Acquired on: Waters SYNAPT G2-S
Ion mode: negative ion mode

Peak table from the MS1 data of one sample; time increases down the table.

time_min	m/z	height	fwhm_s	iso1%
2.88	510.998	3.6e2	20	-
2.88	419.193	2.7e2	6	-
2.88	651.120	2.5e2	15	-
2.90	300.017	1.2e3	27	22
2.90	319.140	8.6e2	6	-
2.90	153.092	7.8e2	5	-
2.90	535.182	6.6e2	4	-
2.90	320.116	6.1e2	10	-
2.90	313.092	5.7e2	4	-
2.90	127.112	4.6e2	4	-
2.90	529.984	4.0e2	10	-
2.90	292.048	2.9e2	6	-
2.92	468.064	1.5e3	6	-
2.92	335.170	1.2e3	6	-
2.92	284.023	1.1e3	3	-
2.92	252.085	7.1e2	5	-
2.92	245.438	6.5e2	7	-
2.92	245.547	5.5e2	11	-
2.92	164.043	4.5e2	11	-
2.92	245.421	4.2e2	9	-
2.92	237.079	2.8e2	36	-
2.92	433.212	2.4e2	9	-
2.93	713.077	2.3e3	5	-
2.93	543.045	2.0e3	5	25
2.93	658.087	1.9e3	4	19
2.93	113.024	1.8e3	7	-
2.93	194.082	1.5e3	4	-
2.93	193.050	9.7e2	7	-
2.93	565.026	9.3e2	5	-
2.93	680.070	5.9e2	4	-
2.93	626.146	5.2e2	19	-
2.93	366.958	3.8e2	39	-
2.93	440.156	2.7e2	6	-
2.93	245.428	2.5e2	11	-
2.93	245.348	2.1e2	9	-
2.96	513.064	5.8e2	4	-
2.96	215.092	4.8e2	6	-
2.96	313.165	2.3e2	9	-
2.98	256.119	2.1e3	3	-
2.98	467.060	1.5e3	6	-
2.98	721.104	7.8e2	5	-
2.98	103.003	6.7e2	17	-
2.98	245.496	5.9e2	8	-
2.98	275.022	4.2e2	27	-
2.98	427.196	3.8e2	13	-
2.98	318.101	2.7e2	7	-
2.98	333.155	2.4e2	16	-
2.98	382.922	1.8e2	8	-
3.00	155.107	1.7e3	5	-
3.00	416.156	1.1e3	3	-
3.00	515.019	7.0e2	7	-
3.00	491.159	4.4e2	3	-
3.00	172.106	4.2e2	4	-
3.02	283.060	1.3e3	4	-
3.02	337.056	8.4e2	5	-
3.02	365.967	4.1e2	8	-
3.02	225.113	3.3e2	18	-
3.02	264.979	2.8e2	6	-
3.03	391.198	5.2e2	5	-
3.03	386.943	4.6e2	26	-
3.03	249.008	3.7e2	6	-
3.03	190.017	3.1e2	38	-
3.03	180.912	2.9e2	4	-
3.03	245.508	2.3e2	8	-
3.03	395.166	1.7e2	5	-
3.03	179.883	1.7e2	5	-
3.05	986.462	1.5e3	4	103
3.05	120.045	1.5e3	4	-
3.05	215.128	7.3e2	11	-
3.05	296.112	4.3e2	6	-
3.05	633.118	2.9e2	4	-
3.07	364.179	1.8e3	8	35
3.07	693.114	1.6e3	5	33
3.07	469.100	1.4e3	4	-
3.07	403.161	1.2e3	5	-
3.07	469.072	8.1e2	6	-
3.07	287.149	7.8e2	4	-
3.07	397.150	7.5e2	6	-
3.07	660.100	5.5e2	6	-
3.07	254.980	4.0e2	8	-
3.07	331.140	3.2e2	7	-
3.07	153.019	1.2e2	11	-
3.08	272.022	1.8e3	4	-
3.08	199.097	1.8e3	4	-
3.08	433.113	1.5e3	6	32
3.08	348.148	9.6e2	11	-
3.08	469.076	9.4e2	7	-
3.08	289.165	9.2e2	9	-
3.08	258.134	6.9e2	6	-
3.08	407.090	4.1e2	4	-
3.08	524.218	3.9e2	4	-
3.08	479.084	3.6e2	13	-
3.08	137.060	2.6e2	7	-
3.08	282.134	2.3e2	21	-
3.08	301.020	2.3e2	4	-
3.10	240.124	1.7e3	4	-
3.10	405.117	1.5e3	5	-
3.10	429.155	1.3e3	4	-
3.10	347.170	1.0e3	7	-
3.10	240.084	9.6e2	6	-
3.10	359.133	8.8e2	6	-
3.10	302.055	8.6e2	7	-
3.10	635.272	8.3e2	6	-
3.10	361.022	4.8e2	17	-
3.10	413.145	4.6e2	9	-
3.10	373.148	3.7e2	7	-
3.10	220.993	3.3e2	7	-
3.10	380.172	3.1e2	5	-
3.10	299.149	2.6e2	12	-
3.10	216.005	2.4e2	10	-
3.12	375.128	1.0e3	7	-
3.12	433.078	7.2e2	5	-
3.12	209.044	7.0e2	5	-
3.12	825.972	6.8e2	6	65
3.12	318.138	5.7e2	7	-
3.12	191.019	5.6e2	17	-
3.12	223.061	5.5e2	7	-
3.12	270.010	2.2e2	6	-
3.12	101.024	1.4e2	23	-
3.12	433.204	1.4e2	11	-
3.15	183.101	1.8e3	5	-
3.15	404.181	1.7e3	4	-
3.15	211.061	9.6e2	13	-
3.15	392.137	5.2e2	13	-
3.15	479.079	3.5e2	18	-
3.15	282.989	2.7e2	16	-
3.15	239.996	2.2e2	34	-
3.15	268.996	1.5e2	9	-
3.15	145.014	1.5e2	18	-
3.16	363.164	1.1e3	15	-
3.16	199.133	5.6e2	4	-
3.16	421.044	5.0e2	15	-
3.16	262.111	4.1e2	6	-
3.16	231.087	3.5e2	5	-
3.16	402.998	2.9e2	10	-
3.16	431.190	2.7e2	19	-
3.16	382.057	2.4e2	10	-
3.16	315.180	2.1e2	7	-
3.18	358.150	6.5e2	4	-
3.18	346.096	5.5e2	11	-
3.18	243.123	5.2e2	9	-
3.18	189.989	2.2e2	30	-
3.18	395.030	1.9e2	9	-
3.18	161.045	1.7e2	9	-
3.18	262.011	1.5e2	11	-
3.20	236.093	1.3e3	4	-
3.20	248.092	1.1e3	4	-
3.20	171.102	1.0e3	5	-
3.20	383.133	9.8e2	6	-
3.20	389.181	6.4e2	7	-
3.20	648.830	6.0e2	4	-
3.20	415.121	4.8e2	4	-
3.20	162.022	3.9e2	6	-
3.22	303.096	2.3e3	4	-
3.22	217.143	1.6e3	4	-
3.22	186.055	1.5e3	4	-
3.22	272.053	1.2e3	4	-
3.22	293.015	8.5e2	16	-
3.22	142.066	7.4e2	4	-
3.22	535.242	5.5e2	3	-
3.22	310.127	5.1e2	8	-
3.22	219.999	4.8e2	21	-
3.22	246.991	4.5e2	34	-
3.22	333.189	2.1e2	7	-
3.22	124.006	2.0e2	5	-
3.22	213.999	1.9e2	11	-
3.22	376.143	1.9e2	9	-
3.22	371.082	1.5e2	7	-
3.23	240.124	1.1e3	9	-
3.23	958.417	4.6e2	5	124
3.23	361.222	4.2e2	9	-
3.23	193.049	3.8e2	5	-
3.23	111.008	2.5e2	31	-
3.23	229.108	1.7e2	4	-
3.23	577.151	1.5e2	9	-
3.25	345.118	1.8e3	4	-
3.25	271.154	1.0e3	4	-
3.25	193.034	6.0e2	5	-
3.25	385.148	4.7e2	5	-
3.25	221.002	1.4e2	6	-
3.27	180.912	6.3e2	27	-
3.27	435.223	5.5e2	7	-
3.27	303.108	5.4e2	4	-
3.28	508.221	8.2e2	5	-
3.28	267.029	7.8e2	5	-
3.28	216.909	6.0e2	20	-
3.28	418.210	5.2e2	8	-
3.28	178.050	2.0e2	10	-
3.28	209.081	1.9e2	7	-
3.28	417.214	1.8e2	9	-
3.28	185.118	1.6e2	11	-
3.30	443.062	2.1e3	6	21
3.30	258.134	1.6e3	6	-
3.30	359.135	8.5e2	9	-
3.30	467.059	6.6e2	6	-
3.30	269.045	6.0e2	7	-
3.30	479.084	3.3e2	27	-
3.30	375.038	2.4e2	6	-
3.30	256.028	2.1e2	6	-
3.30	125.023	1.9e2	7	-
